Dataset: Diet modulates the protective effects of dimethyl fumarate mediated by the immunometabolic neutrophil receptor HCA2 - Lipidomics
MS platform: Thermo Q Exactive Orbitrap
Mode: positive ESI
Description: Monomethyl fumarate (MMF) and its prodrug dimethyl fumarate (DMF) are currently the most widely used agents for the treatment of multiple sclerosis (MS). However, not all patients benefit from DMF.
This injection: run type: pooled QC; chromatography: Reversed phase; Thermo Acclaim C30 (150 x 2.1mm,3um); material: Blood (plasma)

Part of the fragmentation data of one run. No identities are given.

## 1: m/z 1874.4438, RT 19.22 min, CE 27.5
130.160 | 43;
159.897 | 51;
167.410 | 49;
203.425 | 56;
233.687 | 59;
304.840 | 59;
596.117 | 71;
619.471 | 89;
644.954 | 78;
645.489 | 240;
669.487 | 218;
923.716 | 638;
924.714 | 250;
973.728 | 999;
974.737 | 437

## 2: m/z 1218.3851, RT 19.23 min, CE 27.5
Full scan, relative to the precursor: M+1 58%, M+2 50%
91.948 | 363;
91.954 | 460;
121.952 | 173;
167.056 | 331;
225.044 | 339;
239.095 | 999;
299.064 | 314;
629.028 | 234;
655.457 | 189;
723.015 | 210;
946.266 | 196;
1049.797 | 226;
1059.166 | 204

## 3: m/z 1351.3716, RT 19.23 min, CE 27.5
189.912 | 568;
239.094 | 765;
240.097 | 541;
299.064 | 813;
355.070 | 999;
870.734 | 714

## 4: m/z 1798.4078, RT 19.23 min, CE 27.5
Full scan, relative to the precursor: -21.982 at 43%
151.959 | 265;
153.546 | 221;
167.501 | 240;
315.598 | 323;
923.724 | 818;
973.738 | 999

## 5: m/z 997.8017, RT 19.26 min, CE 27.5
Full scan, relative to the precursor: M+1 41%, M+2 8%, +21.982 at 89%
91.949 | 999;
91.955 | 975;
141.965 | 411;
151.938 | 403;
184.075 | 587;
235.767 | 463;
268.983 | 511;
383.708 | 446;
445.665 | 480;
796.383 | 490

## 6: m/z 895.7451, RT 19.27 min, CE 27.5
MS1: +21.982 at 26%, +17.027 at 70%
67.055 | 165;
69.070 | 136;
77.871 | 91;
81.070 | 288;
83.086 | 158;
91.949 | 224;
92.124 | 92;
95.086 | 250;
96.051 | 87;
109.101 | 125;
123.118 | 116;
135.117 | 110;
197.187 | 105;
639.492 | 196;
711.647 | 116;
779.729 | 129;
895.739 | 999

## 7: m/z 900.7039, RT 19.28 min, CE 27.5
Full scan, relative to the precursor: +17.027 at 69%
91.953 | 588;
103.017 | 128;
172.069 | 111;
184.074 | 999;
273.771 | 116;
346.817 | 142;
396.107 | 133;
638.508 | 127;
785.512 | 133;
900.706 | 414

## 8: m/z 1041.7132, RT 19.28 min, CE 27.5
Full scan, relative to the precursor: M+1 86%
83.284 | 212;
91.951 | 999;
152.619 | 271;
195.615 | 297;
534.015 | 305;
973.719 | 653

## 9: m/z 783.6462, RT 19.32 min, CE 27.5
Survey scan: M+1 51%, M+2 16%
59.034 | 114;
71.970 | 126;
91.949 | 336;
91.955 | 251;
107.146 | 141;
137.007 | 126;
184.075 | 761;
275.317 | 142;
299.091 | 135;
325.979 | 147;
436.051 | 172;
783.651 | 999

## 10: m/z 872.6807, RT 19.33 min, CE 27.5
91.949 | 809;
91.955 | 587;
184.074 | 999;
322.677 | 326;
495.270 | 324;
510.676 | 314;
872.680 | 639

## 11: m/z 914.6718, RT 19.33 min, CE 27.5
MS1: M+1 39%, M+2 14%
76.997 | 144;
81.070 | 238;
91.949 | 999;
91.955 | 598;
104.951 | 144;
141.042 | 156;
413.688 | 184;
691.972 | 185

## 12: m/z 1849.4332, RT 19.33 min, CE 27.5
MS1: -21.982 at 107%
160.549 | 327;
303.451 | 340;
406.932 | 428;
666.013 | 440;
711.206 | 487;
923.720 | 999;
1652.542 | 603;
1700.507 | 514

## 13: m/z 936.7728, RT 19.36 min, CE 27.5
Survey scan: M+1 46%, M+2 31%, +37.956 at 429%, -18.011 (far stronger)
91.951 | 999;
163.898 | 239;
175.807 | 200;
281.100 | 229;
438.475 | 207;
525.881 | 231;
620.913 | 282

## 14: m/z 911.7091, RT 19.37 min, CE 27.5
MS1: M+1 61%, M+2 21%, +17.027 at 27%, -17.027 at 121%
64.914 | 246;
91.952 | 999;
148.057 | 279;
148.075 | 309;
183.806 | 315;
238.847 | 314;
287.114 | 308;
304.723 | 329;
322.901 | 296;
473.916 | 314;
703.311 | 378;
779.702 | 333;
911.700 | 785

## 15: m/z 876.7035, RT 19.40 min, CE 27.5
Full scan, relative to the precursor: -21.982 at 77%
91.950 | 999;
124.134 | 108;
184.074 | 351;
289.721 | 148;
675.358 | 116;
876.706 | 290

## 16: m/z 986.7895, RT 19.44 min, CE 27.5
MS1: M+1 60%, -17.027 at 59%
91.950 | 999;
147.102 | 223;
158.827 | 219;
161.132 | 179;
286.051 | 204;
348.835 | 231;
490.661 | 240;
627.857 | 228

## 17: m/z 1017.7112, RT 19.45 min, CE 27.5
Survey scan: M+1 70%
81.070 | 48;
91.953 | 290;
623.503 | 46;
645.490 | 302;
669.484 | 178;
949.730 | 999

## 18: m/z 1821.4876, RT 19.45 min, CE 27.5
133.101 | 219;
135.148 | 140;
142.998 | 143;
174.110 | 143;
198.930 | 146;
200.337 | 155;
203.179 | 238;
264.013 | 175;
312.269 | 203;
337.276 | 501;
412.602 | 202;
597.485 | 999;
599.507 | 704;
623.507 | 582

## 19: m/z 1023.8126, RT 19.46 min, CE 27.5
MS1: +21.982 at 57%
91.952 | 999;
125.958 | 153;
160.097 | 182;
225.854 | 208;
312.373 | 186;
359.017 | 170;
614.953 | 191;
837.251 | 226

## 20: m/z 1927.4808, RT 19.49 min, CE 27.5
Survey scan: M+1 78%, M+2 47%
162.119 | 123;
222.728 | 166;
246.853 | 143;
249.041 | 159;
331.786 | 191;
359.449 | 204;
464.929 | 221;
515.984 | 212;
669.492 | 335;
671.507 | 286;
774.595 | 262;
836.097 | 228;
949.735 | 694;
950.740 | 466;
999.743 | 999;
1000.763 | 527;
1153.310 | 274;
1464.063 | 273

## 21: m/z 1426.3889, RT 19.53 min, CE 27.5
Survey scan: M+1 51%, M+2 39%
100.103 | 209;
197.936 | 239;
204.053 | 205;
225.044 | 377;
226.953 | 324;
239.097 | 999;
285.010 | 240;
299.062 | 575;
355.072 | 425;
359.029 | 582;
360.028 | 285;
422.936 | 200;
1087.716 | 258

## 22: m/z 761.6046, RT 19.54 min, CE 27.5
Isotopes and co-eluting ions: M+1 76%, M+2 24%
53.084 | 120;
91.952 | 375;
184.074 | 999;
241.280 | 145;
326.077 | 146;
376.773 | 159;
390.373 | 177;
532.118 | 176;
602.379 | 148;
657.684 | 177

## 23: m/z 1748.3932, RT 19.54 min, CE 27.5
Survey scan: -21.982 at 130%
137.763 | 150;
141.816 | 156;
142.483 | 148;
187.069 | 174;
369.979 | 223;
379.284 | 227;
384.457 | 236;
511.889 | 248;
528.751 | 267;
572.724 | 243;
651.878 | 248;
671.510 | 371;
736.967 | 281;
999.751 | 999;
1447.060 | 280

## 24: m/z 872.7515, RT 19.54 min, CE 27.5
81.070 | 519;
88.862 | 386;
91.948 | 533;
91.954 | 999;
95.086 | 434;
158.208 | 277;
184.074 | 495;
195.181 | 313;
237.233 | 279;
239.243 | 287;
290.762 | 344;
414.423 | 333;
547.389 | 311;
588.423 | 413;
825.985 | 321

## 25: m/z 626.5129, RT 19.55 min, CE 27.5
69.070 | 276;
81.070 | 306;
83.086 | 398;
91.952 | 999;
93.070 | 371;
95.086 | 317;
328.122 | 343

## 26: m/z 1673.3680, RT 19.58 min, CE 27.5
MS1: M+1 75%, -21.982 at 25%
621.485 | 44;
623.501 | 50;
645.490 | 231;
646.494 | 108;
647.506 | 49;
667.473 | 55;
669.488 | 115;
745.640 | 48;
923.721 | 67;
924.717 | 76;
949.730 | 999;
950.732 | 755

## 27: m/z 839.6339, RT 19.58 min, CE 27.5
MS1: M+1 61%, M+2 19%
91.952 | 203;
252.255 | 80;
290.983 | 78;
463.550 | 88;
467.412 | 86;
543.441 | 119;
549.489 | 132;
571.470 | 104;
623.017 | 73;
771.650 | 999;
786.672 | 77

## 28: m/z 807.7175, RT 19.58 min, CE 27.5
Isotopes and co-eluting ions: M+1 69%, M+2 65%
59.061 | 904;
91.948 | 467;
91.954 | 999;
141.933 | 290;
184.074 | 560;
239.798 | 305;
333.346 | 296

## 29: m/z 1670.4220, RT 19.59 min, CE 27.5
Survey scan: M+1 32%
139.795 | 512;
154.684 | 644;
188.718 | 752;
197.514 | 662;
199.792 | 656;
500.463 | 846;
603.792 | 999;
843.368 | 901

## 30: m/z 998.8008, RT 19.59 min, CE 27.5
79.055 | 500;
81.070 | 514;
83.077 | 280;
86.954 | 308;
90.971 | 298;
91.055 | 472;
91.953 | 999;
93.070 | 414;
95.086 | 600;
105.070 | 348;
109.101 | 304;
121.102 | 381;
133.102 | 393;
294.696 | 329;
754.817 | 412;
779.636 | 402

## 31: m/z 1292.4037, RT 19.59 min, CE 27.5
91.949 | 587;
91.954 | 875;
158.964 | 389;
177.999 | 451;
220.775 | 452;
235.005 | 425;
239.096 | 999;
278.239 | 431;
299.064 | 644;
339.375 | 461;
1071.639 | 478;
1184.229 | 482

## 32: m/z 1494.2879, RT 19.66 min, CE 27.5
467.412 | 67;
489.392 | 116;
495.440 | 45;
517.421 | 47;
521.455 | 47;
523.474 | 59;
543.442 | 76;
545.457 | 60;
571.472 | 67;
745.635 | 539;
771.650 | 999

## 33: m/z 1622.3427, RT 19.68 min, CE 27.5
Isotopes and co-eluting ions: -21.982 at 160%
111.702 | 43;
126.602 | 49;
130.063 | 52;
150.227 | 46;
189.887 | 52;
252.549 | 70;
304.643 | 64;
521.372 | 72;
521.457 | 86;
560.424 | 88;
595.479 | 136;
645.481 | 86;
873.706 | 230;
899.713 | 999;
1245.647 | 102

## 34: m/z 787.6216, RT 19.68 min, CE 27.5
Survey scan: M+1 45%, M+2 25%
91.951 | 434;
145.946 | 87;
184.074 | 999;
185.079 | 110;
202.818 | 82;
328.793 | 89;
361.392 | 97;
491.310 | 113

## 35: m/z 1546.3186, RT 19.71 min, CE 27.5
519.445 | 46;
521.460 | 69;
541.423 | 108;
543.444 | 99;
623.505 | 69;
745.634 | 179;
771.650 | 194;
797.666 | 410;
823.682 | 999

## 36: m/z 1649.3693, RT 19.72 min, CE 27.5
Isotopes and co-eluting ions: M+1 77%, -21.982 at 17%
337.275 | 42;
599.506 | 62;
600.517 | 49;
621.487 | 131;
622.488 | 41;
624.512 | 48;
645.489 | 268;
646.491 | 161;
745.634 | 45;
859.509 | 43;
873.700 | 63;
900.723 | 57;
925.727 | 999;
926.732 | 902;
926.905 | 68;
1010.039 | 43;
1180.673 | 47

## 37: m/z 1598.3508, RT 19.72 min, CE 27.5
304.162 | 41;
344.135 | 43;
377.694 | 42;
495.443 | 51;
517.425 | 66;
519.442 | 184;
520.447 | 78;
521.459 | 114;
541.424 | 221;
542.430 | 130;
543.441 | 125;
575.510 | 71;
596.474 | 49;
597.488 | 95;
601.522 | 57;
623.506 | 49;
679.873 | 45;
771.649 | 67;
797.666 | 881;
798.670 | 628;
823.681 | 930;
823.825 | 71;
824.685 | 999;
849.702 | 102;
850.703 | 124

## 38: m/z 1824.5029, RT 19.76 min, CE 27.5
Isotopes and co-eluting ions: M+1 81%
131.086 | 150;
133.101 | 212;
135.116 | 162;
136.400 | 189;
137.283 | 172;
147.117 | 201;
149.843 | 165;
168.474 | 185;
182.088 | 166;
196.527 | 178;
203.179 | 230;
215.074 | 201;
337.274 | 502;
339.294 | 308;
394.571 | 229;
490.183 | 245;
599.506 | 999;
600.511 | 446;
623.501 | 318;
649.513 | 338;
718.268 | 275;
1508.481 | 316

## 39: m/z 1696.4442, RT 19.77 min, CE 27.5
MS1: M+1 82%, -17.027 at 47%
121.101 | 367;
127.923 | 315;
131.086 | 313;
140.467 | 280;
167.283 | 347;
190.706 | 340;
203.180 | 398;
233.577 | 363;
388.691 | 430;
418.913 | 475;
519.450 | 619;
599.510 | 999;
623.509 | 543;
669.326 | 563;
950.841 | 549;
992.871 | 562;
1537.640 | 645

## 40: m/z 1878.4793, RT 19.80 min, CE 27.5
136.400 | 50;
268.486 | 77;
325.360 | 73;
523.922 | 85;
524.933 | 90;
624.144 | 90;
645.487 | 123;
647.504 | 158;
671.505 | 217;
925.729 | 685;
926.735 | 251;
975.744 | 999;
976.758 | 466;
1238.565 | 106
